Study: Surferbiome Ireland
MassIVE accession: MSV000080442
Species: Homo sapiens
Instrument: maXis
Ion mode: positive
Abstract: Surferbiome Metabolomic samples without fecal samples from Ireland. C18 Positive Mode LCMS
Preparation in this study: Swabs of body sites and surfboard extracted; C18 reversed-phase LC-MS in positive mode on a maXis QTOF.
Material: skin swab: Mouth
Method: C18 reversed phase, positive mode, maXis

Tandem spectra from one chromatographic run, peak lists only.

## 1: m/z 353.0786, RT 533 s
353.0778 656
351.2130 999
351.1796 349
351.1206 291
351.0275 208
350.0934 317
335.2867 135
335.0974 281
334.2940 234
328.8968 193
316.2306 208
313.1733 328
279.8508 255
267.0387 323
251.1259 260
236.9914 146
236.0163 208
231.1222 255
230.1411 307
228.1941 166
227.1264 276
216.9261 265
163.0709 135
151.1238 427
151.0972 442
114.0927 338
98.9194 208
85.1058 312

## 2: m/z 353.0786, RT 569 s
353.0759 668
351.2148 999
351.1726 363
351.1234 208
349.2858 311
339.2906 266
337.2469 240
335.3027 448
334.3037 331
333.2036 272
327.1030 234
317.2097 234
293.9839 214
293.1495 707
291.1483 201
283.1685 422
226.9490 279
216.9226 227
203.1227 389
184.8955 383
160.1543 260
160.1341 182
160.0310 208
158.9741 428
156.9529 350
152.1098 467
140.9540 331
126.9389 370

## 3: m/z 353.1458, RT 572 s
353.1442 656
351.2824 999
351.2466 152
351.1834 152
337.2467 118
335.3619 200
333.2643 206
322.2910 194
321.2782 176
313.2333 152
296.2029 112
295.2115 112
286.8652 131
283.1768 152
248.8165 167
245.1269 194
240.1691 118
226.9902 155
222.1847 131
215.0685 182
187.0353 188
183.1326 191
175.1612 140
173.1463 164
157.1130 170
152.1304 219
133.0058 115
115.1352 185

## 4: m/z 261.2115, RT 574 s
261.2126 999
243.2793 54
243.2514 39
243.2297 43
225.2286 52
219.2298 55
213.0450 23
209.2345 43
204.1836 92
192.1027 45
189.1769 54
184.1706 61
146.0320 29
141.8411 34
139.1311 55
79.9932 42

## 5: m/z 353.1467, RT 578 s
353.1514 999
351.4155 299
351.2831 987
351.2441 372
351.1808 238
336.3568 268
336.3167 244
335.3731 231
300.1887 286
287.1450 274
285.9974 384
283.2004 341
283.1034 396
255.8747 372
251.1742 231
226.9978 341
221.2317 213
216.9616 323
190.1614 225
190.1313 274
175.1639 219
175.0298 292
173.1857 475
140.1495 299
134.1156 347
123.1047 335
115.1384 244
90.9951 274

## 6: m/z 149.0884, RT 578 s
149.0891 999
143.0355 113
117.0082 222
108.0804 158
105.0518 369
90.9913 215
86.9412 324

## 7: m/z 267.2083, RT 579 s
267.2098 999
251.2467 135
250.1984 70
249.2528 129
249.2309 99
249.1924 113
247.9520 92
233.1993 83
211.0555 124
209.1829 151
208.1801 97
191.1407 88
185.1501 120
160.8152 43
153.1170 120
151.1382 117
139.1393 88
124.1281 14
121.0860 88
86.0279 110

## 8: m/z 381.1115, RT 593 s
379.2337 732
379.2027 577
379.1581 732
378.7307 394
375.0799 746
365.3044 422
365.1942 647
364.2793 999
363.2102 521
353.2740 366
343.2215 577
341.1806 718
338.1180 647
335.2846 605
322.9655 521
315.1754 760
254.1438 774
241.1104 718
239.1297 718
233.0791 633
203.2088 464
203.1408 619
199.1488 633
176.0552 169
171.8005 380
170.9028 84
152.0983 619
90.9778 633

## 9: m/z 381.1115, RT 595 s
379.2034 766
379.1581 670
362.2178 602
340.1455 807
334.3195 725
320.2558 725
301.1687 793
283.1361 766
264.1461 766
260.8354 890
256.1406 890
254.1434 793
244.9416 534
244.0667 670
237.1141 629
236.1387 602
183.2053 862
176.9397 561
176.0602 588
175.0199 711
174.9779 999
158.9672 739
151.0971 862
148.0848 821
145.0885 766
124.0822 684
113.0548 534
85.1031 903

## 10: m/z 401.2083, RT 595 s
401.2078 760
399.4469 127
399.3094 999
399.2597 492
399.2129 418
399.1728 313
373.2184 112
357.2262 373
349.1979 373
339.2149 246
337.1058 320
335.2434 432
333.0995 373
332.2764 261
322.1475 246
314.1418 485
305.8751 209
283.2666 350
278.1942 291
278.1497 365
252.1888 440
228.1343 306
207.1034 500
195.0851 418
153.9818 186
149.0637 388
141.9143 45
99.0876 336

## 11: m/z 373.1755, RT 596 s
371.3622 307
371.2818 203
371.1800 398
371.1363 293
314.1778 307
313.1776 314
307.9473 224
307.1107 314
303.1350 245
272.1568 629
271.1674 230
257.1024 238
233.8808 147
213.1163 999
207.1579 370
150.0654 524
125.0696 300
112.0447 42

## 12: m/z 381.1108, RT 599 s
381.1081 999
379.1445 425
378.8813 376
376.0004 383
363.2176 312
359.1979 305
356.1828 305
338.1800 411
335.1673 326
332.2151 411
331.2159 326
321.1425 354
306.8740 312
289.7471 411
282.8823 312
278.8679 333
274.8163 361
254.1437 383
251.9397 312
250.9342 390
232.0756 369
221.9323 482
195.1686 475
194.9798 312
186.9210 347
173.0481 383
161.1326 369
90.9796 326
